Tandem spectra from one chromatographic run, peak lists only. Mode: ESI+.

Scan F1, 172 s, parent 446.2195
97.0429 611
105.0357 611
132.1003 999
150.0626 537
151.0822 546
163.0783 721
192.8723 462
233.0798 574
234.0848 509
235.0847 490
265.1112 583
286.0684 500
337.1396 472
407.0621 500

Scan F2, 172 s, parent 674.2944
105.0398 402
149.0635 501
163.0773 999
164.0774 422
165.0847 239
332.1833 290
337.1040 494
343.1562 478
356.8139 243
361.1790 243
365.1357 772
467.0052 247
500.5297 247
671.8840 243

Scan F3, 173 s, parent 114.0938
75.9530 108
101.1067 75
114.0945 999

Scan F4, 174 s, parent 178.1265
105.0337 105
107.0664 146
119.0515 336
147.0681 156
160.0816 136
161.1170 173
163.1393 166
178.1254 999

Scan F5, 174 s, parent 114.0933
78.8772 54
114.0938 999

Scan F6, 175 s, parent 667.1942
257.0718 240
323.8954 240
333.0676 212
337.1058 288
338.1049 280
341.2213 260
351.2408 256
353.0787 999
354.0853 308
355.0768 208
378.8001 252
409.0227 224
547.2252 232
595.1736 264

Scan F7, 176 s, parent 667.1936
171.0656 131
225.1492 131
257.0716 143
298.0557 136
337.1053 178
339.1276 160
346.8991 153
351.1139 259
351.2145 136
353.0826 999
354.0827 148
369.1285 138
552.8563 150
561.2024 136

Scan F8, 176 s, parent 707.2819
217.0245 269
365.1351 999
366.1290 306
367.1337 372
390.2320 306
399.1171 264
404.4402 264
407.0571 349
423.9544 306
441.0391 283
448.2737 254
453.1056 264
461.1252 259
510.8232 254

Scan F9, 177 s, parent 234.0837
85.9199 500
101.0593 791
103.9060 760
105.0344 593
105.8910 739
120.8377 458
120.8771 718
139.0750 583
142.0918 729
197.1608 708
216.1090 593
230.0795 489
231.1783 624
234.0848 999

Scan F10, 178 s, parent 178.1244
114.9077 310
132.0079 217
135.9422 182
145.9395 197
163.0731 241
166.9080 221
178.1242 999

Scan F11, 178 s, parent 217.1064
105.0361 999
124.0845 159
139.0703 135
149.0148 184
160.9939 393
174.9535 191
179.0100 216
181.1360 166
183.1047 174
195.0516 617
196.0487 255
197.0172 181
199.8831 149
215.0254 184

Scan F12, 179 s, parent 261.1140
105.0357 525
121.1002 450
143.1031 337
175.0720 599
188.0797 999
197.0159 487
198.2175 375
201.0400 599
209.1501 599
223.0903 262
243.0571 799
252.9676 724

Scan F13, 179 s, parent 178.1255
105.0357 297
119.0462 575
133.9910 210
136.0768 251
158.9669 219
162.0038 155
178.1240 999

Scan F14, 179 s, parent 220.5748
105.0357 877
180.0063 918
197.0103 877
203.1141 999

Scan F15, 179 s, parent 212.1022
105.0353 451
106.0343 98
109.0991 103
137.0897 112
148.9956 76
149.0624 999
150.0630 94
151.0358 59
151.0749 71
153.0973 83
159.0120 90
167.1034 87
195.1232 122
197.0159 94

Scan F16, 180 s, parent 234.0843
116.9560 365
125.0230 439
140.1462 520
160.0816 406
168.0298 406
171.0788 349
180.0143 357
191.1205 130
197.0159 821
201.0062 406
201.0570 219
205.0479 252
215.0323 317
234.0863 999

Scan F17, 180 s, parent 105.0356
88.0240 291
88.0371 97
90.0233 340
105.0364 999

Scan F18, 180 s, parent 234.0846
139.0751 999
148.9519 412
163.0275 133
177.0528 287
191.1123 314
201.1443 328
209.0609 133
210.9477 426
215.0206 98
215.9251 231
218.0421 245
228.7460 189
234.0822 965

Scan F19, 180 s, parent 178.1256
75.9322 238
91.0574 215
101.0607 331
117.0721 173
119.0514 411
133.0722 56
136.0768 238
156.0630 336
158.9618 271
159.0095 345
159.1148 238
166.0490 93
178.1237 999

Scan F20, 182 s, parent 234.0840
80.8973 422
128.0843 560
135.0353 224
139.0821 577
143.1150 465
175.1009 525
188.0905 344
192.9882 353
198.1223 646
201.1556 534
207.1253 310
224.7500 52
234.0854 999

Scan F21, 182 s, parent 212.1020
99.0426 60
105.0355 256
109.0632 66
135.1162 63
143.0864 63
149.0620 999
150.0702 148
151.0724 61
153.1022 67
153.1317 74
157.0479 82
190.0667 89
195.1065 75
196.0656 69

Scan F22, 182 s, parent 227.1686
95.0887 274
105.0371 475
127.1133 403
131.0892 222
137.1036 246
148.0870 214
149.0632 999
154.1271 226
168.0426 302
181.0612 218
208.1794 290
209.1615 266
211.0975 399
211.1209 278

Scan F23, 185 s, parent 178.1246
119.0482 189
119.9587 168
128.9562 201
133.0674 206
143.1100 189
146.9618 260
178.1253 999

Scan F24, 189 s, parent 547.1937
149.0658 40
233.0806 250
233.1258 53
249.0496 38
337.0116 40
337.1067 999
337.1646 43
337.1786 41
338.1124 282
339.1165 46
374.2102 42
407.0599 46
499.5157 40
526.9927 41

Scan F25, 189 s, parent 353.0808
86.0618 324
101.0606 443
105.0377 429
109.1039 408
211.0861 436
211.1265 373
263.9761 401
280.0817 352
287.1248 387
295.0470 422
351.1300 359
351.1736 352
351.2220 809
353.0794 999

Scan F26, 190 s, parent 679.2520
117.0742 28
291.0352 27
320.0184 33
337.1063 519
337.1582 33
338.1047 133
363.1800 27
365.1379 999
365.2192 28
366.1389 204
367.1461 168
367.2408 28
396.9561 28
641.1581 28

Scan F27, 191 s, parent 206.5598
105.0372 530
115.0761 338
142.9770 415
145.1050 453
149.1047 430
160.9907 323
171.1073 292
173.0368 599
179.0090 592
185.8751 438
187.1456 546
191.1314 369
195.0548 999
197.0158 438

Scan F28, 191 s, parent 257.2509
83.0968 999
97.1133 654
123.0834 583
133.0882 820
144.9805 523
149.0658 464
163.0778 642
164.0785 713
206.0595 559
207.0537 702
221.9337 690
235.0693 666
237.2228 500
239.1510 476

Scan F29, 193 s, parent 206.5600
85.1037 189
96.9272 289
105.0360 878
106.0362 184
113.0063 179
133.0697 310
161.0032 305
164.9696 231
178.9948 231
188.0957 326
191.1312 79
195.0521 999
195.1535 158
204.0555 331

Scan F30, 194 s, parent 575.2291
220.1338 204
233.0771 302
252.9577 178
254.0211 191
269.0742 198
327.0150 178
337.1037 723
365.1389 999
366.1452 714
439.0418 204
445.0726 201
470.7708 234
513.1937 191
513.2927 198

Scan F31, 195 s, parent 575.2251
233.0794 279
261.1113 566
263.1290 184
301.1594 165
337.1101 232
365.1379 999
365.2245 212
366.1430 237
411.0312 170
454.6982 198
499.1471 184
541.1690 176
541.2067 184
555.1258 187

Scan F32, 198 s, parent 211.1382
95.0848 107
105.0361 466
105.9872 75
106.0383 109
119.0852 116
126.0697 123
137.0291 112
137.9638 77
149.0628 999
150.0648 107
177.0924 78
184.1259 143
193.1244 121
207.1367 97

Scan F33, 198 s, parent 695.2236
125.0985 275
235.8410 294
281.0041 290
283.0103 243
354.0836 271
381.1140 999
394.0466 243
410.0566 243
424.2005 280
425.0525 290
471.9623 355
493.0640 294
545.1116 252
583.9378 271

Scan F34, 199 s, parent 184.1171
93.0759 235
105.0317 242
127.0942 259
141.9584 474
143.0885 396
155.0688 320
159.9726 699
159.9987 252
161.1013 999
165.0976 320
170.0612 228
172.0475 228
179.1104 310
184.1169 648

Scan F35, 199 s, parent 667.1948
197.0271 180
313.1996 171
322.0311 208
337.1064 453
351.1251 350
353.0807 999
354.0804 289
355.1976 195
359.8808 161
365.1377 292
407.0517 164
427.2236 192
519.0381 152
548.0446 152

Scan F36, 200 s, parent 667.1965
253.1161 189
282.0214 174
298.9043 192
337.1075 316
337.1541 186
351.1186 183
353.0805 999
353.1360 367
354.0845 299
355.0793 204
365.1412 180
414.0392 210
436.0236 189
510.0872 195

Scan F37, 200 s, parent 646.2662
149.0624 999
150.0622 179
193.1290 103
315.1242 330
316.1196 99
332.1495 308
333.1548 237
336.1839 99
337.1073 727
359.0852 97
365.1425 98
389.0356 94
398.0381 98
561.6222 99

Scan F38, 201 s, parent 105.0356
85.8131 90
105.0360 999

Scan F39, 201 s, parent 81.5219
78.0900 211
79.0220 999

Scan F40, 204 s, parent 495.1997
105.0315 325
206.9220 401
225.1105 375
233.0741 305
279.2307 293
279.9020 312
293.1311 382
311.2918 293
337.1020 999
338.1106 541
348.1072 465
391.0444 305
409.0748 299
423.0587 318

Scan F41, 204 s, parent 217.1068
97.1015 220
105.0357 999
106.0413 276
131.9440 220
160.9918 208
163.1136 193
183.1024 409
183.1423 185
194.0692 242
195.0489 526
197.0125 246
204.0612 227
212.1559 291
217.1088 337

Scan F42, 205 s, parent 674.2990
149.0577 482
163.0782 999
169.0205 331
315.1322 477
337.1028 688
343.1556 658
343.1995 316
344.1429 301
365.1360 507
402.9907 316
434.0747 301
438.7880 326
536.5823 306
635.3244 331

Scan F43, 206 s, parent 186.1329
95.0906 408
99.0662 467
123.0856 368
145.1122 631
151.0804 453
163.1170 999
165.1280 342
165.8593 158
166.1206 460
181.0450 230
181.1253 223
186.1342 631

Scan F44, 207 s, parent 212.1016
85.0323 105
100.0500 122
105.0363 314
106.0362 83
128.9969 37
135.0861 99
141.9591 117
149.0622 999
149.1022 43
150.0639 264
151.0650 55
153.0799 51
180.1048 85
195.1373 59

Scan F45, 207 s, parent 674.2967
94.8872 284
105.0369 468
149.0600 268
163.0759 999
164.0782 414
269.0515 318
285.1779 297
287.9911 272
315.1235 268
333.1489 255
337.1145 719
365.1394 510
574.9802 276
669.2429 247

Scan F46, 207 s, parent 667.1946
134.1659 269
183.1158 221
233.0804 239
337.1088 482
338.1001 252
339.1096 217
349.2024 213
353.0803 999
353.1225 248
355.0801 278
357.1029 230
400.1189 235
421.9804 282
424.9911 221

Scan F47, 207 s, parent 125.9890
84.9618 999
85.9623 412
107.0890 622
108.0104 482
108.0435 438
109.0708 561

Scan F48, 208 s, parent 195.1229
90.0629 517
91.0598 517
107.0746 534
109.9590 473
135.0446 280
136.0559 709
139.0798 420
151.0382 456
161.2102 543
170.9748 631
171.9743 525
179.1072 377
180.0968 307
195.1237 999

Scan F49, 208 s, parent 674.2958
149.0637 422
163.0784 999
164.1207 279
315.1192 516
337.1064 530
343.1598 455
344.1613 229
360.1734 215
361.1260 215
365.1378 433
452.8607 244
533.0980 226
568.1230 247
635.3583 229

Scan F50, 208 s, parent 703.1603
138.0222 545
163.0756 608
249.0435 926
337.1081 826
337.1651 554
365.1385 799
389.0548 781
402.1015 500
409.0574 999
413.1054 581
432.1017 581
575.1472 490
614.0005 509
703.1597 481

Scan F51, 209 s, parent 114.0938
97.8946 90
102.0221 142
111.8788 45
114.0926 999

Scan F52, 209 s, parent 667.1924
294.9994 181
300.1187 188
335.0515 254
338.1123 391
353.0804 999
353.1286 173
355.0723 394
356.4309 199
366.1378 229
370.9721 243
373.0747 195
379.1486 181
551.4138 177
578.0447 221

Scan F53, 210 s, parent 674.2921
149.0620 447
163.0785 999
193.1263 165
215.0293 222
332.1518 303
337.1088 575
343.1536 293
344.1624 172
365.1386 192
370.9797 202
457.0880 168
505.0760 192
564.9672 249
635.3181 202

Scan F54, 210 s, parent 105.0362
90.0214 200
105.0354 999

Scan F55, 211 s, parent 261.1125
149.0999 480
153.0948 356
162.0594 277
181.9664 158
197.0075 446
202.0192 220
207.1339 260
237.0393 271
243.1655 293
244.0839 248
244.7894 90
249.1095 68
251.0679 34
261.1115 999

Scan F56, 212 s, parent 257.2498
85.1003 347
120.9079 294
145.1053 342
149.1365 368
163.0779 547
164.0878 321
172.9561 331
195.0562 294
209.0755 315
216.0686 294
221.1589 289
239.1481 736
243.0217 326
257.2523 999

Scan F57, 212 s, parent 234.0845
135.1303 429
145.0167 414
149.9484 289
161.0793 406
177.0954 523
181.0187 312
191.9543 281
198.9404 429
199.1507 164
201.0403 406
207.0598 297
215.1812 398
217.0719 273
234.0870 999

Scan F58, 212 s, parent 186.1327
109.1000 288
119.0225 363
123.0837 303
127.0943 267
140.1510 389
145.0167 318
145.1037 328
147.1020 267
157.0481 278
163.0277 262
163.1171 777
181.1275 596
181.9345 313
186.1325 999

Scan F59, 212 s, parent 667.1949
256.2953 194
267.0571 212
337.1064 272
340.0699 203
351.1745 181
352.1810 215
353.0811 999
353.1275 169
354.0869 281
366.8264 190
445.8709 153
472.9829 209
631.7417 172
639.0522 159

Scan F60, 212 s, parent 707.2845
164.0878 128
188.0226 162
227.1317 137
337.1100 308
338.1043 132
365.1377 999
366.1563 218
377.9503 157
390.0996 126
394.1342 130
409.0578 193
409.1401 130
535.1846 139
705.1610 139

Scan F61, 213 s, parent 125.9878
84.9604 999
102.9702 298
108.0478 571
114.1018 74
125.9852 230

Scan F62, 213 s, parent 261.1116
109.1042 530
121.1004 777
126.0678 555
143.1057 863
153.0238 518
181.0374 469
199.0723 506
209.1532 641
220.9373 641
225.1469 99
238.0538 555
251.0903 999
253.8825 148

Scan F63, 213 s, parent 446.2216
86.0993 567
105.0359 480
130.1557 456
132.1043 999
133.1063 496
134.1109 599
227.0569 543
275.1179 400
337.1057 384
344.1585 400
390.0447 424
399.2574 431
407.0883 456
428.1408 416

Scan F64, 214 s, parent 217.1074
105.0351 999
106.0365 222
121.1113 234
127.1122 166
157.0955 158
160.9910 422
174.9960 249
179.0002 343
183.1027 222
183.1431 170
195.0477 283
197.0175 196
204.0598 249
215.0293 392

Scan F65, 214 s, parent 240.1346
83.9453 562
105.0349 446
133.0897 562
137.0969 633
151.0116 401
163.0753 999
164.1159 375
164.9905 490
178.9972 473
221.1206 482
223.0639 312
223.1381 518
223.2034 392
236.0919 562

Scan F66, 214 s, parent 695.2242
249.0503 373
261.1713 440
267.0117 350
304.9736 350
317.2126 343
337.1090 447
353.0796 515
365.1434 537
381.1144 999
389.0443 462
407.0595 343
522.0183 432
530.0742 492
538.1089 410

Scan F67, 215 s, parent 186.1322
124.0847 141
126.9956 135
127.9809 156
145.1036 293
152.0514 135
161.9761 139
163.1163 999
164.0521 135
164.1190 208
167.1035 133
169.0828 130
170.0561 133
181.1264 289
186.1331 449

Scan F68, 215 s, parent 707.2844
109.0667 109
169.0441 113
266.2227 119
337.1269 131
352.8825 141
357.2348 119
359.1347 121
365.1378 999
365.1761 236
366.1368 216
388.9813 111
392.0176 117
532.1077 117
648.3516 115

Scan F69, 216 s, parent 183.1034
88.9384 297
93.0720 250
97.9713 448
125.0603 297
125.9895 250
140.0144 292
141.9585 254
143.0413 264
147.0849 311
159.9716 999
160.9782 283
161.1009 377
178.0063 283
179.9983 221

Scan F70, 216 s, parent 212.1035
105.0352 454
106.0393 171
133.1043 76
145.0668 84
149.0623 999
149.1048 103
150.0651 138
153.1170 60
167.1317 65
168.0066 76
177.1137 82
193.0877 70
195.1371 73
209.0782 89

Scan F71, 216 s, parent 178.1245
102.0463 346
116.0142 365
119.0484 423
150.0432 83
158.9694 166
160.9883 327
172.9272 365
172.9586 237
178.1260 999

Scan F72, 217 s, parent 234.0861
84.9536 108
86.0951 823
122.8764 634
132.9393 81
151.0798 661
173.1207 216
178.9358 905
183.0003 540
188.1833 432
189.0487 729
207.0510 418
210.9044 850
217.1947 661
234.0858 999

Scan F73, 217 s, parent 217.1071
105.0348 999
106.0364 300
133.1089 254
153.0998 268
160.9913 799
169.0853 295
174.9958 254
183.1078 277
192.2379 291
193.0849 304
195.0539 581
197.0113 440
215.0260 295
217.1057 272

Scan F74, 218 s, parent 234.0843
105.0459 510
122.0755 743
145.1242 477
163.0858 377
164.0824 455
173.1336 466
177.0609 577
181.9046 377
193.9835 865
234.0850 999

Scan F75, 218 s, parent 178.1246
91.0560 394
101.9699 605
106.9943 733
114.9674 467
117.9339 440
119.0570 550
141.9521 522
149.0319 660
158.9628 550
163.0274 431
178.1249 999

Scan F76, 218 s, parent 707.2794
163.0731 109
273.0244 100
302.1642 132
338.1096 139
344.0619 136
344.1467 116
365.1382 999
366.1434 349
392.0053 118
393.0529 109
395.0614 129
409.0590 170
411.2611 112
705.1821 127

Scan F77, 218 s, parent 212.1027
95.0868 150
105.0352 607
105.0569 213
109.0998 130
148.0628 106
149.0617 999
150.0627 161
155.0118 108
172.9741 119
180.0808 117
183.1508 106
192.0917 141
194.1608 187
195.1226 132

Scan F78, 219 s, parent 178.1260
91.0521 41
119.9783 24
128.0616 24
142.0965 211
155.0414 280
159.0068 219
162.9131 313
178.1260 999

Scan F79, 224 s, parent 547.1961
212.9184 29
233.0812 118
234.0784 29
280.1121 33
307.1432 29
337.1070 999
337.1636 56
338.0163 28
338.1091 246
338.1574 29
340.2090 30
407.0629 42
453.0895 31
510.2582 28

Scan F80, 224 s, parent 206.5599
105.0331 999
106.0364 522
148.0895 449
155.1060 348
166.0977 376
167.0341 422
178.0833 367
178.9996 614
189.1198 403
195.0541 495
197.0128 541

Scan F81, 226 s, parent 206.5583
90.0534 470
100.0460 504
105.0344 999
105.0825 367
106.0383 478
116.9882 529
125.0949 572
148.0894 427
160.9939 487
167.1110 324
195.0453 632
197.0073 376
204.0584 495
205.0136 529

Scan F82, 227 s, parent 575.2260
99.0801 203
163.0883 223
189.0403 223
221.1614 267
265.1067 239
268.8494 203
273.0736 275
337.1055 999
344.9473 207
365.1380 971
366.1407 585
417.1390 211
514.1400 215
541.0350 259

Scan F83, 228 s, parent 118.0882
117.0716 123
118.0635 161
118.0877 999
118.1080 133

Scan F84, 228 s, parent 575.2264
233.0782 225
243.1064 118
261.1118 314
265.1595 118
329.0457 122
337.1105 415
337.3986 124
365.1375 999
366.1388 265
393.0449 138
417.0822 146
476.0259 116
492.0491 128
541.1680 144

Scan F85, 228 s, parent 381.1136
133.0813 634
159.0093 540
168.0373 580
233.1046 702
235.0845 567
249.0528 567
295.0914 553
313.1968 648
315.1370 567
339.0143 688
340.0766 999
355.9880 972
363.0284 796
367.1265 567

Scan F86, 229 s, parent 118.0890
85.6917 14
118.0891 999

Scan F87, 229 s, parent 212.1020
105.0359 344
106.0384 87
107.0910 94
112.0807 85
121.1002 107
125.9827 81
135.1162 102
149.0631 999
149.0877 111
150.0715 146
157.1002 94
161.8090 105
175.1482 85
195.1453 96

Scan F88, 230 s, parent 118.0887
100.8830 98
118.0892 999

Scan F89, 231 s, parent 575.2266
160.9958 295
207.1369 290
262.1116 354
265.1017 335
274.0274 325
337.1086 812
338.1168 350
358.9990 315
365.1387 999
366.1458 600
415.1324 340
425.0160 340
528.8844 320
534.1317 300

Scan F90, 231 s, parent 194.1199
81.0690 686
123.0571 850
133.0677 552
135.0431 716
139.9463 805
184.0964 999

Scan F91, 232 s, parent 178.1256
91.0575 217
101.0608 311
147.0537 250
151.9093 22
156.0681 170
159.1300 159
165.0006 264
168.9872 214
178.1252 999

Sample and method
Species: Homo sapiens
MS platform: maXis
Preparation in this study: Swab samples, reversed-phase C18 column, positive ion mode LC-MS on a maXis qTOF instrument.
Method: C18 column, positive mode, maXis
Material: swab, eye
Study: Surferbiome Morocco
